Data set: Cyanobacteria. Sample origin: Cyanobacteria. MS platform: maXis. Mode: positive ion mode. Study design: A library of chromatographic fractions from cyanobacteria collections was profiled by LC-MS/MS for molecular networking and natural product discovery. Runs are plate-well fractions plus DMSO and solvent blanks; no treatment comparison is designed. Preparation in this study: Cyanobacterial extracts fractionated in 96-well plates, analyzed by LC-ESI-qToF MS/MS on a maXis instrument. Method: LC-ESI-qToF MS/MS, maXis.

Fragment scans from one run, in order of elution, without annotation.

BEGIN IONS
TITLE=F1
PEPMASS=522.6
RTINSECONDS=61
226.9 1
270.3 3
271.3 1
430.9 1
480.5 1
520.3 1
520.6 2
520.8 1
522.6 100
522.8 1
END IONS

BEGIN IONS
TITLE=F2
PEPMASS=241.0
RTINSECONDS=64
57.2 6
63.2 6
163.0 100
168.1 5
181.0 57
199.0 11
200.0 6
211.2 6
241.0 6
241.1 12
END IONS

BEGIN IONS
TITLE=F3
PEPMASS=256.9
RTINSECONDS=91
135.0 35
145.0 16
146.0 14
178.9 100
180.0 15
180.9 21
197.0 26
198.0 15
257.0 11
257.1 16
END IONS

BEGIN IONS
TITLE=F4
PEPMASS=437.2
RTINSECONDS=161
95.1 7
159.0 8
199.9 8
279.9 8
360.1 8
367.5 9
379.2 15
392.9 10
405.8 8
437.2 100
END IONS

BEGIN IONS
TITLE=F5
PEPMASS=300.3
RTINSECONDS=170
140.1 7
183.1 3
220.9 4
225.0 3
239.3 3
241.0 4
257.2 5
258.0 4
263.7 4
300.3 100
END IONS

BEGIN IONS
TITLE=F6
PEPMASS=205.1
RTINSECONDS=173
102.8 8
138.0 9
159.0 12
162.1 11
163.0 36
167.5 11
178.1 31
181.0 16
203.1 10
205.1 100
END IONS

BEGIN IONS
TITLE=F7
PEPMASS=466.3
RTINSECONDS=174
213.2 10
295.2 9
337.3 25
338.3 9
412.3 100
413.3 43
430.3 53
431.3 21
448.3 17
449.3 9
END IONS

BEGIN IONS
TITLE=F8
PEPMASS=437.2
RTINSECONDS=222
200.8 5
245.7 4
258.2 4
282.9 7
300.9 4
317.6 5
331.1 5
347.9 4
400.8 5
437.2 100
END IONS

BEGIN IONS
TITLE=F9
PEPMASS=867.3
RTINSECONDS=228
437.2 6
453.2 100
454.2 37
455.2 16
456.2 6
585.1 3
698.4 3
705.3 4
742.8 3
790.7 3
END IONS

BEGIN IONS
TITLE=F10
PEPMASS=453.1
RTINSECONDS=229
137.0 4
173.0 4
176.4 4
312.1 4
330.1 4
375.0 4
401.0 4
407.2 4
438.5 4
453.2 100
END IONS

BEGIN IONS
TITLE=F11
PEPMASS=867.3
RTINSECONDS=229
380.3 5
437.2 10
453.2 100
454.2 33
455.2 16
556.9 4
646.7 4
744.0 5
773.3 5
777.0 5
END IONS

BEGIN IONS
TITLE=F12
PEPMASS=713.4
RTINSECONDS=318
160.9 5
213.1 4
327.2 4
410.8 5
604.7 5
605.2 4
630.1 5
645.4 5
677.9 6
713.4 100
END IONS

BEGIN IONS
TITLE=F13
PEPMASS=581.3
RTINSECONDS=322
226.9 8
243.9 9
275.5 7
307.1 6
309.9 7
420.3 7
486.9 7
488.4 8
581.4 100
581.4 7
END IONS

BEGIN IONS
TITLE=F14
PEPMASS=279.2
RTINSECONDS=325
80.0 10
97.1 9
161.6 10
174.7 9
198.1 9
213.9 14
241.2 9
267.1 10
277.2 19
279.2 100
END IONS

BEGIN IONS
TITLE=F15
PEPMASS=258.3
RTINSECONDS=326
109.3 8
141.1 7
161.9 7
179.0 11
189.2 11
198.0 7
207.1 8
219.4 8
256.3 11
258.3 100
END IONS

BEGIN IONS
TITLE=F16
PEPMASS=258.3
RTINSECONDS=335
84.5 5
139.1 5
141.8 6
149.1 5
162.9 5
222.1 5
253.3 5
256.3 5
256.3 10
258.3 100
END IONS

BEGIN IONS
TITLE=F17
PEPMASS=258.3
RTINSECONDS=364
133.1 4
179.0 6
179.1 4
180.0 4
222.0 5
240.3 5
255.6 5
256.3 6
256.3 63
258.3 100
END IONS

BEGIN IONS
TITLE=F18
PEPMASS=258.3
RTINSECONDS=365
57.3 4
189.2 5
221.5 5
234.9 4
240.3 4
246.1 4
256.3 8
256.3 46
258.3 100
258.3 4
END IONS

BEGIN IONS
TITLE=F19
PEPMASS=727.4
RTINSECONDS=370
370.2 3
390.2 4
419.2 3
447.9 4
522.2 4
531.5 3
604.2 3
673.7 4
727.5 100
727.6 7
END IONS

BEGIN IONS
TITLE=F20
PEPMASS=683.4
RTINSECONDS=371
243.1 2
345.2 2
452.9 2
581.7 2
590.3 2
591.0 2
597.3 3
672.0 2
683.0 2
683.4 100
END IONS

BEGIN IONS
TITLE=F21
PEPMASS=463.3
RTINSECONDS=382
127.0 11
238.7 7
243.1 8
374.9 7
375.2 6
377.2 6
419.2 7
420.2 12
431.3 7
463.3 100
END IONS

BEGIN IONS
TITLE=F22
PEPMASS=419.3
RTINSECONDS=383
107.5 3
191.0 3
318.2 3
319.9 3
321.2 3
364.1 3
398.1 3
398.2 3
419.2 11
419.3 100
END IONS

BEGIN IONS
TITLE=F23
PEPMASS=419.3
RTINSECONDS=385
145.9 3
197.5 3
218.9 3
242.4 3
315.1 3
350.9 3
384.2 3
399.1 4
419.2 21
419.3 100
END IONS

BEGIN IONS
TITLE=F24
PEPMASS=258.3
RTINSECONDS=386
51.4 7
94.9 8
146.1 7
155.1 7
165.2 10
196.1 7
206.6 7
224.1 7
227.1 7
258.3 100
END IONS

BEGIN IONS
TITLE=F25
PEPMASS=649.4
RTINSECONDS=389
60.4 11
153.6 9
226.9 12
245.0 9
313.2 8
313.2 14
334.9 8
363.2 8
500.9 9
649.4 100
END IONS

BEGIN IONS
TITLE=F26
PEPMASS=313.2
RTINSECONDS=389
62.4 2
78.4 2
99.5 2
101.6 2
137.0 2
156.9 2
239.1 2
249.2 3
311.2 4
313.2 100
END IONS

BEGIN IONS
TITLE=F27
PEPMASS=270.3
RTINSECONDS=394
99.0 3
125.1 3
143.1 3
147.0 3
155.1 3
159.0 5
220.1 3
245.2 4
270.2 3
270.3 100
END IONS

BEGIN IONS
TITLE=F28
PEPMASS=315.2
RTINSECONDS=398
153.2 4
163.7 4
202.9 4
240.2 4
259.2 5
278.1 5
278.6 4
313.2 31
315.2 5
315.2 100
END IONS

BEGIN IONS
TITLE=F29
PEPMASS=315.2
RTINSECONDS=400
125.7 1
220.9 1
241.2 1
272.0 1
301.2 1
313.1 1
313.2 1
313.2 10
315.2 100
315.3 1
END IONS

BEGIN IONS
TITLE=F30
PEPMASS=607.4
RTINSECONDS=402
248.5 11
270.3 9
273.4 12
313.2 13
315.2 100
316.2 19
316.4 11
542.7 13
604.4 10
605.4 29
END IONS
